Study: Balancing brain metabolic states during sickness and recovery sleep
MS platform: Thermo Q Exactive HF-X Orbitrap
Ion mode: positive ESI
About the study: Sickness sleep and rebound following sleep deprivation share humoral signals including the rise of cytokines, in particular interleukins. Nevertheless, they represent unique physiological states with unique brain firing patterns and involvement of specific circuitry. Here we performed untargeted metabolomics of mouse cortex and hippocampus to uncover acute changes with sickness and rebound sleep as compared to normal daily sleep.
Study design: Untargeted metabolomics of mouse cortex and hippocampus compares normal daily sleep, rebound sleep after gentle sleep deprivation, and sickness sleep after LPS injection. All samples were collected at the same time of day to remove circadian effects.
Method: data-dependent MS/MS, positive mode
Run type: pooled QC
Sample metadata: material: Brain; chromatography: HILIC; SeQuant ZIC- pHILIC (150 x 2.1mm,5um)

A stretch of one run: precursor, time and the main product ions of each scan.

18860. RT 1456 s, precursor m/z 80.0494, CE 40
80.0246,1
80.0493,100

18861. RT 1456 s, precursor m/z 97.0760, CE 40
55.0544,9
79.0542,17
97.0759,100

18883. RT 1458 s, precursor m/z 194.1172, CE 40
59.0492,4
71.0728,17
72.0806,100
123.0108,52
147.0803,21
194.1172,7

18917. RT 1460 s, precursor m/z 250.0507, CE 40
101.0600,7
160.9660,32
162.0998,13
229.0009,12
234.0138,10
250.0508,100

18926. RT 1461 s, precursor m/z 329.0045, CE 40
98.9840,100
174.9919,10
176.9896,6

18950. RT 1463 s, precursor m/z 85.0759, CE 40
68.0243,35
85.0758,100

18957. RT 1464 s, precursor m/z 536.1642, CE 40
73.0466,34
91.0574,25
149.0448,27
167.0555,33
173.8020,6
225.0429,13
239.0963,8
266.9983,15
281.0513,15
283.0314,19
299.0614,100
344.9771,19
415.0373,14
503.1057,11

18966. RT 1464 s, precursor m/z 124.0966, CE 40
60.0746,9
61.9066,8
83.0601,100
107.0603,22

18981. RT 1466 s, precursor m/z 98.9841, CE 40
55.0179,3
65.0043,2
71.0490,6
72.0807,5
82.0287,5
98.9840,100

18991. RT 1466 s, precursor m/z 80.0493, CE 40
53.8976,1
80.0493,100

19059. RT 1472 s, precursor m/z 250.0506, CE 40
92.9059,9
117.9648,9
160.9666,27
161.0957,9
162.0981,9
229.0004,11
233.0445,14
250.0504,100

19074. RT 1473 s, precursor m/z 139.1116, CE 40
69.0334,27
70.0649,15
83.0487,15
93.0695,15
97.0646,23
98.0959,21
110.0834,11
111.0547,16
111.0913,38
121.0395,36
121.1006,19
139.1112,100

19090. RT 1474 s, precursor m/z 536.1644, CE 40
73.0468,41
74.9241,5
74.9542,4
75.9542,5
91.0570,23
149.0446,28
167.0552,38
225.0436,7
239.0938,9
281.0526,15
283.0301,14
299.0610,100
344.9760,18
415.0344,17

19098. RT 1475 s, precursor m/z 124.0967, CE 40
60.0721,9
83.0602,100
107.0601,24

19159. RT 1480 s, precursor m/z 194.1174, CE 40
71.0728,19
72.0806,100
123.0108,47
147.0803,22
194.1171,6

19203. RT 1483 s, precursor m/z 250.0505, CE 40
79.0440,9
160.9676,40
162.0988,16
228.9993,8
230.9683,19
250.0513,100

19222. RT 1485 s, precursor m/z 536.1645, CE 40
73.0468,33
91.0573,25
149.0449,29
167.0546,32
225.0420,11
239.0937,7
266.9977,10
281.0499,10
283.0307,18
299.0608,100
344.9771,17
359.0287,13
415.0352,17
503.1071,11

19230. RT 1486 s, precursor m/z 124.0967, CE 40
83.0603,100
107.0602,19

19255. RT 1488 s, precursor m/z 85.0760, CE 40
68.0239,39
85.0757,100

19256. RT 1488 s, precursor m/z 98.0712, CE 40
56.0497,20
81.0447,39
98.0718,100

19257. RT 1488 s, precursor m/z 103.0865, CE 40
52.0440,92
52.9127,100

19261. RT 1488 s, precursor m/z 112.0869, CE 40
51.0019,14
57.0448,47
70.0648,17
84.0807,20
95.0603,100
112.0869,30

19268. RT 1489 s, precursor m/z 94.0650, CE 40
94.0650,100

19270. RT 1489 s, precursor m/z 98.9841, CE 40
55.0180,3
71.0491,3
72.0804,3
82.0288,2
98.9840,100

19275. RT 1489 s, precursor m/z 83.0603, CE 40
55.0544,25
83.0603,100

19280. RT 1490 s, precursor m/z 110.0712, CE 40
82.0648,20
110.0712,100

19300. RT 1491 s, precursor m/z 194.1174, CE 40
59.0491,4
71.0728,16
72.0806,100
123.0108,48
147.0801,21
194.1173,5

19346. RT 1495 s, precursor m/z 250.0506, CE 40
128.0463,7
160.9665,33
162.0992,15
228.9996,8
232.9718,12
250.0504,100

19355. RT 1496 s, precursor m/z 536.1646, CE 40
73.0467,27
91.0573,21
149.0446,16
167.0552,35
225.0426,10
233.7808,7
239.0943,6
266.9975,8
281.0516,15
283.0310,16
299.0615,100
344.9766,17
415.0360,18
503.1088,19

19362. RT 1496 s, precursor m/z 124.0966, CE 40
60.0738,10
81.0444,15
83.0602,100
107.0603,37

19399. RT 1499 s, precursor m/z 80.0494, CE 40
53.0387,1
80.0493,100

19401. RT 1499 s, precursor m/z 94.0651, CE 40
63.5961,1
94.0650,100

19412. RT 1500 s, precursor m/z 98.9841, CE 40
55.0181,3
64.9050,3
72.0809,3
82.0286,3
82.0650,3
98.9841,100

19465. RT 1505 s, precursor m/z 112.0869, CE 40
57.0450,27
69.0700,13
70.0651,18
82.0518,8
95.0604,62
112.0868,100

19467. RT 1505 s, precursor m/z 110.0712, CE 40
50.0798,15
82.0651,30
110.0713,100

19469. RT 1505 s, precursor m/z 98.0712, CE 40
63.9784,25
81.0064,32
81.0445,65
98.0712,100

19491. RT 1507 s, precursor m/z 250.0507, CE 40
143.8181,7
160.9666,47
161.0960,9
162.0999,15
168.9311,7
217.2254,8
229.0015,9
232.0749,11
234.2546,8
250.0509,100

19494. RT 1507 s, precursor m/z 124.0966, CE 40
60.0745,8
83.0602,100
107.0602,21

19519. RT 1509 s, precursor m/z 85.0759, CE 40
68.0241,55
85.0759,100

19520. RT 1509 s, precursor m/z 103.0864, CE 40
51.2876,87
51.3922,94
52.8977,100
64.5564,93

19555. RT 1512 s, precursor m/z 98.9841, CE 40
55.0179,4
71.0491,5
98.9841,100

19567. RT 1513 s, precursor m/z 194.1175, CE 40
59.0492,5
71.0729,19
72.0807,100
123.0109,54
147.0802,20

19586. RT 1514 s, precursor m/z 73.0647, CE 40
56.0496,58
73.0647,100

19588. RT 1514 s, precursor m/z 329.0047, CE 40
98.9840,100
174.9921,13
176.9894,8

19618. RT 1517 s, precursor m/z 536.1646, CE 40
73.0465,29
91.0574,23
149.0450,23
167.0557,40
225.0429,13
267.0001,10
281.0495,14
283.0305,18
299.0611,100
304.2822,9
344.9752,21
359.0287,7
415.0367,11
503.1039,11

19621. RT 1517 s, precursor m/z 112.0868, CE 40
50.0690,14
57.0449,59
67.0545,18
70.0652,18
70.0734,17
95.0600,100
112.0871,26

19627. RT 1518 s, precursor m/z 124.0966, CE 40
60.0779,13
83.0602,100
107.0602,22

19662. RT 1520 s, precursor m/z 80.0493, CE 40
76.9735,1
80.0493,100

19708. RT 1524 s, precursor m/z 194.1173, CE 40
59.0492,4
71.0728,15
72.0806,100
123.0107,46
147.0802,18

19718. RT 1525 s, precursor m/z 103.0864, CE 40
58.6986,84
73.1221,100
76.2350,90
84.1994,94
90.1693,85

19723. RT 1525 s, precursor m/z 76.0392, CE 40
50.5965,23
51.6719,20
59.0366,100
67.4281,25
67.4565,20
76.0392,33

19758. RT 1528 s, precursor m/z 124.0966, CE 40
60.0733,9
83.0602,100
107.0603,18

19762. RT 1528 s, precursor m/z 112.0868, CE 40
57.0447,50
67.0579,13
82.1080,14
84.0804,18
95.0602,100
112.0859,28

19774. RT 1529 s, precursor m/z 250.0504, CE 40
55.0519,7
160.9675,33
161.0959,9
162.0993,19
229.0016,8
230.9672,19
250.0510,100

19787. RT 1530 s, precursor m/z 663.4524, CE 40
57.0699,36
147.1160,9
251.0461,15
327.0772,100
383.1409,75
429.9637,8
439.2030,74
495.2634,65
551.3242,64
607.3911,73
663.4523,37

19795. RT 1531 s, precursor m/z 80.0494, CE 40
59.0191,1
80.0493,100

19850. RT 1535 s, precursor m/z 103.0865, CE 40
52.6515,81
60.7192,100
80.1365,73
92.5452,95
99.5288,83

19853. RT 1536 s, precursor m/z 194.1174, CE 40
59.0492,4
71.0729,14
72.0807,100
123.0108,44
147.0802,17
194.1174,5

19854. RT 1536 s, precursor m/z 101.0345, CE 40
55.0544,21
59.0605,100
60.0446,6
83.0490,11

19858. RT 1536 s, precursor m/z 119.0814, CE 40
53.0236,5
59.0685,6
60.0765,10
90.0191,5
91.0541,100
92.0159,6
